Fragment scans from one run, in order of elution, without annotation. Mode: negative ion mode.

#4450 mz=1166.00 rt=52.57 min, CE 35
{"peaks": [[1006.20,100],[1013.40,5],[1112.55,19],[1148.38,20],[1165.80,38]]}

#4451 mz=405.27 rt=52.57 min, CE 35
{"peaks": [[174.82,5],[275.32,6],[309.08,3],[311.27,10],[319.05,8],[341.39,39],[359.30,100],[370.17,22],[381.86,3],[387.15,27]]}

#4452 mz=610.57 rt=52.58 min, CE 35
{"peaks": [[306.28,16],[349.09,11],[353.09,20],[357.90,7],[378.12,14],[449.27,18],[471.54,16],[496.25,11],[524.45,9],[529.22,5],[538.41,9],[541.98,19],[563.83,14],[564.76,46],[565.91,18],[567.40,5],[574.26,17],[577.46,8],[592.12,58],[592.80,100]]}

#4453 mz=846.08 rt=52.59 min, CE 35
{"peaks": [[413.15,21],[583.80,25],[749.76,39],[763.64,100],[783.48,28],[799.25,26],[801.61,9],[809.42,35],[815.69,26],[817.55,77],[818.85,33],[827.23,59],[834.50,46]]}

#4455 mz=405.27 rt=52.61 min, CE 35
{"peaks": [[201.13,3],[227.32,3],[307.27,3],[309.08,3],[341.37,19],[359.26,100],[360.70,6],[387.29,17]]}

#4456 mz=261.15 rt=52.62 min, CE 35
{"peaks": [[243.14,100],[245.17,6]]}

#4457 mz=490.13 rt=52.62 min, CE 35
{"peaks": [[443.51,14],[444.25,5],[454.23,100],[473.17,3],[480.23,6],[480.97,5],[482.05,3]]}

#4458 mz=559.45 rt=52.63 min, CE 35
{"peaks": [[349.19,14],[367.02,16],[403.36,12],[454.81,7],[477.20,20],[491.20,16],[495.20,12],[497.31,32],[513.10,46],[514.06,42],[529.40,9],[537.04,31],[540.87,100],[541.88,18],[542.91,15],[550.01,77]]}

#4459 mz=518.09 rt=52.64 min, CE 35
{"peaks": [[376.03,82],[377.37,98],[383.92,99],[428.23,45],[443.14,19],[444.25,43],[445.94,37],[455.36,83],[471.80,88],[473.09,20],[475.18,51],[482.57,97],[490.68,65],[499.29,20],[499.99,89],[500.95,100],[509.22,97]]}

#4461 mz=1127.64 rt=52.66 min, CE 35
{"peaks": [[1109.52,100]]}

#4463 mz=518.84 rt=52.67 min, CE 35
{"peaks": [[196.91,5],[263.22,5],[264.09,22],[289.04,6],[299.29,8],[342.93,3],[391.67,27],[422.21,21],[429.58,4],[434.14,10],[456.45,9],[462.11,23],[471.00,15],[472.38,46],[473.28,10],[476.21,10],[482.09,100],[483.13,32],[491.14,5],[498.99,9],[500.24,20],[501.18,25],[503.73,8],[519.01,45]]}

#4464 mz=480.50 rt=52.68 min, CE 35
{"peaks": [[164.80,6],[208.87,28],[219.96,53],[227.94,16],[287.52,12],[325.13,28],[332.25,19],[332.89,19],[341.16,15],[344.97,16],[383.99,90],[390.45,24],[399.38,37],[405.36,19],[411.88,26],[413.10,92],[420.53,24],[433.80,100],[434.84,70],[436.14,18],[437.35,14],[444.18,86],[445.27,14],[445.94,11],[462.04,36],[463.03,57],[474.91,73]]}

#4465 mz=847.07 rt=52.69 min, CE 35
{"peaks": [[714.85,6],[720.09,10],[720.76,12],[750.73,6],[786.23,25],[800.48,16],[810.52,14],[818.18,5],[828.80,100],[829.82,12],[843.00,19]]}

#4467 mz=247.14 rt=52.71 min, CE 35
{"peaks": [[229.20,100]]}

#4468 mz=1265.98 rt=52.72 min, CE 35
{"peaks": [[1006.27,23],[1106.07,100],[1240.11,7]]}

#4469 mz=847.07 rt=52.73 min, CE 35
{"peaks": [[301.91,19],[745.33,8],[789.10,27],[800.05,16],[802.93,5],[826.63,10],[829.19,100],[846.90,5]]}

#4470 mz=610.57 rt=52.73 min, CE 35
{"peaks": [[397.02,67],[478.96,18],[498.86,10],[515.26,28],[518.09,65],[520.10,11],[521.13,52],[522.00,17],[525.38,22],[526.05,23],[528.93,7],[537.00,15],[547.82,69],[553.20,33],[564.84,100],[565.65,10],[569.84,8],[573.82,43],[576.78,7],[578.27,15],[586.77,84],[591.94,90],[592.83,90]]}

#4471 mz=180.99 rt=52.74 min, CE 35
{"peaks": [[88.63,4],[136.89,100],[141.08,15],[145.19,10],[152.94,14],[165.86,14]]}

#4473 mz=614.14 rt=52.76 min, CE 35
{"peaks": [[232.39,34],[337.22,21],[344.29,21],[423.45,8],[462.97,23],[467.00,6],[518.08,22],[521.22,31],[526.12,19],[562.38,100],[567.56,23],[569.08,19],[569.85,8],[571.32,34],[574.07,37],[596.15,42],[598.75,11],[604.57,36],[613.80,51]]}

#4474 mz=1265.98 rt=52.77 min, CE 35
{"peaks": [[998.72,11],[1106.05,100],[1246.14,66]]}

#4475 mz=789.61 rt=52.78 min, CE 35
{"peaks": [[385.93,13],[471.13,22],[610.97,39],[692.75,12],[720.78,18],[741.62,25],[743.04,100],[753.04,7],[767.64,27],[771.21,67],[780.30,44],[781.01,25],[787.96,13]]}

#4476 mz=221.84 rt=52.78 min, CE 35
{"peaks": [[176.93,3],[178.05,5],[203.86,100],[206.16,3],[221.71,21]]}

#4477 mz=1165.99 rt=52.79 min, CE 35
{"peaks": [[1006.07,100],[1081.88,11],[1111.81,8],[1130.29,14],[1137.67,11]]}

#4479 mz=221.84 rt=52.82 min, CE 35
{"peaks": [[98.91,5],[177.99,6],[203.73,100],[204.85,23],[221.90,19]]}

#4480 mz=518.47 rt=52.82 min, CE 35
{"peaks": [[228.92,10],[303.96,3],[371.22,20],[373.16,4],[392.23,5],[444.25,3],[446.47,29],[447.45,6],[450.93,16],[455.30,6],[457.81,13],[471.89,41],[473.03,4],[475.97,8],[482.32,100],[483.11,7],[500.03,23],[501.18,12]]}

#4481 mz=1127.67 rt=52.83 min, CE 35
{"peaks": [[1022.85,17],[1036.70,100],[1071.65,51],[1100.42,42]]}

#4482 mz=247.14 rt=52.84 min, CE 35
{"peaks": [[229.22,100]]}

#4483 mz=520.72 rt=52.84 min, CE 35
{"peaks": [[179.90,5],[283.12,7],[306.38,4],[317.73,12],[328.97,5],[392.28,4],[425.17,17],[442.34,5],[447.71,10],[457.47,17],[458.27,11],[461.35,11],[463.20,27],[474.21,56],[475.11,55],[477.09,4],[482.38,10],[484.27,14],[485.25,6],[501.99,39],[503.00,100],[511.80,48],[515.18,6]]}

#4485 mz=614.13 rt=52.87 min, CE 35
{"peaks": [[499.90,12],[534.78,14],[538.82,16],[550.06,6],[556.73,24],[567.86,17],[568.89,20],[570.28,3],[571.18,8],[577.92,17],[581.95,23],[596.20,100],[599.14,10],[614.46,45]]}

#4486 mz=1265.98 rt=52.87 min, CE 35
{"peaks": [[1006.29,26],[1106.07,100],[1192.65,69],[1199.88,73]]}

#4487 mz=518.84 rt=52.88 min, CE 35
{"peaks": [[194.94,9],[272.25,17],[281.06,14],[320.16,6],[357.14,10],[369.21,13],[387.65,3],[393.04,8],[423.23,36],[435.01,9],[437.93,6],[446.14,10],[447.47,24],[451.16,23],[456.38,55],[460.99,10],[466.46,14],[472.31,20],[473.31,69],[474.16,4],[474.84,31],[480.24,15],[482.33,87],[483.41,5],[489.01,21],[493.13,20],[496.18,14],[500.29,10],[501.18,23],[509.55,100]]}

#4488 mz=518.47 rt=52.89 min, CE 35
{"peaks": [[344.97,6],[377.32,7],[392.38,31],[421.63,18],[423.40,6],[426.49,11],[427.12,13],[429.88,40],[449.72,17],[450.46,30],[455.54,21],[472.37,14],[473.23,12],[476.36,6],[481.74,50],[482.47,65],[494.25,13],[500.07,100],[500.88,9],[508.93,6]]}

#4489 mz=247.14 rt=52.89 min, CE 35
{"peaks": [[229.13,100]]}

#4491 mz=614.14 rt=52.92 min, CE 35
{"peaks": [[307.30,8],[436.38,16],[466.45,22],[468.73,40],[521.74,16],[523.90,20],[543.84,57],[554.23,19],[568.00,34],[569.24,40],[570.21,7],[571.46,21],[577.96,32],[584.04,20],[584.94,46],[596.00,87],[597.16,11],[604.53,100],[610.91,15]]}

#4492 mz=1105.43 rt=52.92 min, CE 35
{"peaks": [[1057.25,35],[1086.24,100]]}

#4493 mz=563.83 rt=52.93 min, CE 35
{"peaks": [[201.47,11],[202.09,9],[415.53,7],[467.13,24],[471.94,4],[479.42,11],[480.80,27],[496.11,11],[502.23,9],[506.97,4],[517.22,24],[517.88,45],[518.65,9],[527.36,7],[531.30,21],[532.99,3],[545.50,100],[546.85,11],[548.82,7],[550.45,14],[551.77,12],[554.71,14],[555.61,8]]}

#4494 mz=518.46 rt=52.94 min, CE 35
{"peaks": [[223.25,3],[227.11,14],[323.10,9],[331.21,7],[340.76,8],[423.51,9],[434.72,13],[446.24,23],[450.03,11],[450.92,24],[452.87,10],[459.84,8],[462.02,11],[472.10,53],[474.98,42],[482.09,100],[483.28,7],[499.30,7],[500.03,28],[501.00,28],[509.90,17],[516.42,13]]}

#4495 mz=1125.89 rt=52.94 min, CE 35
{"peaks": [[1081.88,55],[1117.45,100]]}

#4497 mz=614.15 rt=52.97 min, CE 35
{"peaks": [[449.59,36],[485.29,23],[498.49,21],[510.03,12],[518.04,100],[527.16,26],[540.18,6],[541.06,15],[546.35,68],[551.04,20],[552.98,25],[568.03,68],[573.89,25],[577.42,19],[585.29,15],[595.98,51],[597.25,55]]}

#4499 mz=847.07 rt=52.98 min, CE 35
{"peaks": [[783.03,29],[789.38,99],[828.82,24],[829.43,18],[832.80,12],[839.74,100]]}

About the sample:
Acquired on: LTQ-FT (Thermo Fisher Scientific)
Sample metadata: blank or medium control
Data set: LC-MS analysis of parsley
Accession: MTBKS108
